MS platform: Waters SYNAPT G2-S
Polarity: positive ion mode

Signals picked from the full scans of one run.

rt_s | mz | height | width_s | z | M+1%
301 | 307.150 | 4.3e2 | 36 | - | -
301 | 250.900 | 4.2e2 | 40 | - | -
301 | 192.948 | 3.7e2 | 28 | - | -
301 | 261.148 | 3.1e2 | 20 | - | -
304 | 119.086 | 4.3e3 | 15 | - | -
304 | 452.075 | 4.0e3 | 23 | - | -
304 | 335.148 | 3.2e3 | 25 | - | -
304 | 137.988 | 2.5e3 | 73 | - | -
304 | 131.086 | 2.2e3 | 20 | - | -
304 | 107.050 | 1.9e3 | 15 | - | -
304 | 317.139 | 1.9e3 | 15 | - | -
304 | 223.094 | 1.5e3 | 28 | - | -
304 | 152.986 | 7.0e2 | 16 | - | -
304 | 411.235 | 6.0e2 | 25 | - | -
309 | 409.182 | 2.4e3 | 16 | 1 | 27
309 | 209.939 | 6.0e2 | 65 | - | -
309 | 187.127 | 4.7e2 | 36 | - | -
309 | 193.160 | 3.7e2 | 16 | - | -
309 | 102.014 | 3.5e2 | 36 | - | -
312 | 430.175 | 1.4e3 | 33 | - | -
312 | 207.101 | 1.2e3 | 20 | - | -
312 | 383.131 | 1.1e3 | 23 | - | -
312 | 159.957 | 1.1e3 | 57 | - | -
312 | 144.993 | 9.9e2 | 53 | - | -
312 | 268.910 | 8.7e2 | 53 | - | -
312 | 173.079 | 7.7e2 | 102 | - | -
312 | 371.204 | 4.8e2 | 28 | - | -
312 | 181.933 | 3.4e2 | 28 | - | -
312 | 215.125 | 3.2e2 | 32 | - | -
317 | 235.169 | 3.2e3 | 25 | - | -
317 | 385.147 | 2.8e3 | 41 | - | -
317 | 217.158 | 1.8e3 | 16 | - | -
317 | 151.923 | 7.4e2 | 69 | - | -
317 | 149.024 | 5.4e2 | 25 | - | -
317 | 223.907 | 4.9e2 | 41 | - | -
320 | 407.130 | 1.4e3 | 20 | - | -
320 | 398.252 | 4.6e2 | 20 | - | -
325 | 183.081 | 3.8e3 | 20 | - | -
325 | 203.106 | 3.3e3 | 20 | - | -
325 | 287.126 | 1.5e3 | 25 | - | -
325 | 331.208 | 7.3e2 | 28 | - | -
325 | 142.967 | 4.9e2 | 65 | - | -
329 | 400.127 | 4.1e3 | 15 | - | -
329 | 271.133 | 3.4e3 | 15 | - | -
329 | 416.191 | 3.4e3 | 20 | - | -
329 | 210.054 | 3.2e3 | 20 | - | -
329 | 425.141 | 2.6e3 | 54 | - | -
329 | 381.153 | 2.5e3 | 17 | - | -
329 | 213.128 | 2.3e3 | 17 | - | -
329 | 172.976 | 2.0e3 | 40 | - | -
329 | 359.080 | 1.9e3 | 20 | - | -
329 | 331.063 | 1.8e3 | 20 | - | -
329 | 147.080 | 1.7e3 | 33 | - | -
329 | 419.101 | 1.6e3 | 15 | - | -
329 | 197.132 | 1.5e3 | 28 | - | -
329 | 497.140 | 1.5e3 | 20 | - | -
329 | 453.081 | 1.4e3 | 24 | - | -
329 | 832.221 | 1.3e3 | 24 | - | -
329 | 404.170 | 1.3e3 | 20 | - | -
329 | 316.212 | 1.0e3 | 25 | - | -
332 | 227.106 | 4.2e3 | 15 | - | -
332 | 283.133 | 3.3e3 | 20 | - | -
332 | 265.122 | 2.9e3 | 15 | - | -
332 | 171.117 | 2.9e3 | 15 | - | -
332 | 452.076 | 2.8e3 | 15 | - | -
332 | 225.127 | 1.7e3 | 28 | - | -
332 | 473.197 | 1.5e3 | 28 | - | -
332 | 237.127 | 1.3e3 | 20 | - | -
332 | 213.092 | 1.3e3 | 33 | - | -
332 | 409.021 | 1.1e3 | 24 | - | -
332 | 301.142 | 9.7e2 | 45 | - | -
332 | 462.061 | 6.6e2 | 20 | - | -
332 | 126.948 | 5.7e2 | 15 | - | -
341 | 371.167 | 4.2e3 | 29 | - | -
341 | 410.148 | 7.6e2 | 41 | - | -
341 | 263.164 | 5.4e2 | 69 | - | -
349 | 387.162 | 3.7e3 | 24 | - | -
349 | 169.101 | 3.3e3 | 17 | - | -
349 | 311.146 | 2.7e3 | 17 | - | -
349 | 141.019 | 2.6e3 | 32 | - | -
349 | 424.154 | 2.6e3 | 36 | - | -
349 | 512.107 | 2.3e3 | 21 | - | -
349 | 149.060 | 2.1e3 | 29 | - | -
349 | 152.985 | 1.5e3 | 17 | - | -
349 | 486.233 | 1.2e3 | 25 | - | -
349 | 223.132 | 8.8e2 | 24 | - | -
349 | 301.075 | 7.4e2 | 105 | - | -
349 | 292.101 | 5.8e2 | 17 | - | -
354 | 269.135 | 2.8e3 | 20 | - | -
357 | 411.199 | 4.2e3 | 20 | - | -
357 | 219.138 | 2.6e3 | 67 | - | -
357 | 481.202 | 1.4e3 | 24 | - | -
357 | 579.347 | 1.3e3 | 41 | - | -
357 | 100.957 | 7.3e2 | 29 | - | -
361 | 201.128 | 4.4e3 | 44 | - | -
361 | 499.213 | 4.1e3 | 29 | 1 | 24
361 | 205.088 | 3.4e3 | 24 | - | -
361 | 572.302 | 3.2e3 | 25 | - | -
361 | 339.177 | 2.9e3 | 58 | - | -
361 | 469.165 | 2.6e3 | 33 | - | -
361 | 179.070 | 1.0e3 | 21 | - | -
366 | 441.208 | 4.4e3 | 29 | - | -
366 | 433.144 | 3.9e3 | 21 | - | -
366 | 203.071 | 3.8e3 | 46 | - | -
366 | 121.065 | 3.8e3 | 24 | - | -
366 | 377.194 | 3.7e3 | 25 | - | -
366 | 427.156 | 3.5e3 | 25 | - | -
366 | 142.077 | 2.8e3 | 42 | - | -
366 | 127.054 | 2.6e3 | 33 | - | -
366 | 207.101 | 2.6e3 | 29 | - | -
366 | 401.176 | 2.2e3 | 29 | - | -
366 | 161.096 | 2.0e3 | 53 | - | -
366 | 471.160 | 1.7e3 | 33 | - | -
366 | 379.173 | 1.2e3 | 37 | - | -
366 | 167.070 | 1.1e3 | 37 | - | -
369 | 471.219 | 2.6e3 | 25 | - | -
369 | 133.065 | 1.5e3 | 87 | - | -
374 | 553.259 | 4.0e3 | 46 | - | -
374 | 205.158 | 3.3e3 | 38 | - | -
374 | 221.154 | 2.9e3 | 63 | - | -
374 | 237.112 | 2.8e3 | 33 | - | -
374 | 114.066 | 2.8e3 | 22 | - | -
374 | 239.164 | 2.1e3 | 75 | - | -
374 | 233.153 | 1.9e3 | 75 | - | -
374 | 397.256 | 1.9e3 | 41 | - | -
374 | 309.167 | 1.8e3 | 99 | - | -
374 | 447.161 | 1.6e3 | 25 | - | -
374 | 367.209 | 1.5e3 | 75 | - | -
374 | 227.180 | 1.5e3 | 46 | - | -
374 | 383.204 | 1.4e3 | 65 | - | -
378 | 317.211 | 4.2e3 | 34 | - | -
378 | 217.032 | 3.8e3 | 41 | - | -
378 | 185.133 | 3.3e3 | 17 | - | -
378 | 415.192 | 3.1e3 | 29 | - | -
378 | 251.179 | 3.0e3 | 29 | - | -
378 | 217.122 | 2.8e3 | 50 | - | -
378 | 187.148 | 2.8e3 | 67 | - | -
378 | 223.169 | 2.6e3 | 46 | - | -
378 | 149.133 | 2.3e3 | 65 | - | -
378 | 195.138 | 2.3e3 | 34 | - | -
378 | 325.198 | 2.2e3 | 21 | - | -
378 | 425.178 | 2.0e3 | 50 | - | -
378 | 409.183 | 1.8e3 | 25 | - | -
378 | 495.220 | 1.8e3 | 38 | - | -
378 | 315.178 | 1.6e3 | 33 | - | -
378 | 363.178 | 1.5e3 | 53 | - | -
378 | 189.128 | 1.4e3 | 82 | - | -
378 | 191.143 | 1.0e3 | 75 | - | -
383 | 389.120 | 4.2e3 | 24 | - | -
383 | 151.112 | 3.8e3 | 29 | - | -
383 | 505.239 | 3.5e3 | 29 | - | -
383 | 393.224 | 3.1e3 | 67 | - | -
383 | 249.185 | 3.1e3 | 45 | - | -
383 | 310.141 | 2.9e3 | 29 | - | -
383 | 493.167 | 2.0e3 | 34 | - | -
383 | 215.143 | 1.9e3 | 46 | - | -
383 | 527.244 | 1.7e3 | 29 | - | -
383 | 275.200 | 1.6e3 | 33 | - | -
383 | 395.240 | 1.6e3 | 54 | - | -
383 | 401.214 | 1.6e3 | 17 | - | -
383 | 283.151 | 1.3e3 | 33 | - | -
383 | 291.195 | 1.2e3 | 63 | - | -
383 | 139.112 | 1.1e3 | 33 | - | -
383 | 551.244 | 9.4e2 | 63 | - | -
386 | 351.141 | 3.9e3 | 38 | - | -
386 | 353.157 | 3.2e3 | 21 | - | -
386 | 441.172 | 3.1e3 | 16 | - | -
386 | 193.085 | 3.0e3 | 29 | - | -
386 | 351.215 | 2.7e3 | 42 | - | -
386 | 355.137 | 1.6e3 | 29 | - | -
390 | 504.227 | 4.5e3 | 17 | - | -
390 | 411.235 | 4.4e3 | 21 | - | -
390 | 549.265 | 4.4e3 | 25 | - | -
390 | 233.117 | 4.0e3 | 16 | - | -
390 | 395.205 | 3.6e3 | 16 | - | -
390 | 323.183 | 3.3e3 | 67 | - | -
390 | 437.178 | 3.1e3 | 50 | - | -
390 | 337.162 | 2.6e3 | 42 | - | -
390 | 375.177 | 2.5e3 | 24 | - | -
390 | 397.182 | 2.5e3 | 34 | - | -
390 | 335.184 | 2.0e3 | 33 | - | -
390 | 577.332 | 1.5e3 | 50 | - | -
390 | 229.159 | 1.5e3 | 67 | - | -
390 | 423.200 | 1.3e3 | 24 | - | -
390 | 241.195 | 1.3e3 | 29 | - | -
390 | 249.147 | 1.2e3 | 58 | - | -
395 | 344.188 | 4.1e3 | 21 | - | -
395 | 109.102 | 3.5e3 | 45 | - | -
395 | 353.246 | 2.7e3 | 29 | - | -
395 | 261.147 | 2.6e3 | 87 | - | -
395 | 247.169 | 2.4e3 | 62 | - | -
395 | 163.112 | 2.3e3 | 70 | - | -
395 | 137.060 | 1.6e3 | 50 | - | -
395 | 557.299 | 1.4e3 | 29 | - | -
395 | 333.168 | 1.2e3 | 16 | - | -
395 | 333.207 | 1.1e3 | 58 | - | -
395 | 243.137 | 1.1e3 | 70 | - | -
395 | 121.065 | 1.0e3 | 21 | - | -
398 | 428.277 | 3.2e3 | 21 | - | -
398 | 393.189 | 2.8e3 | 12 | - | -
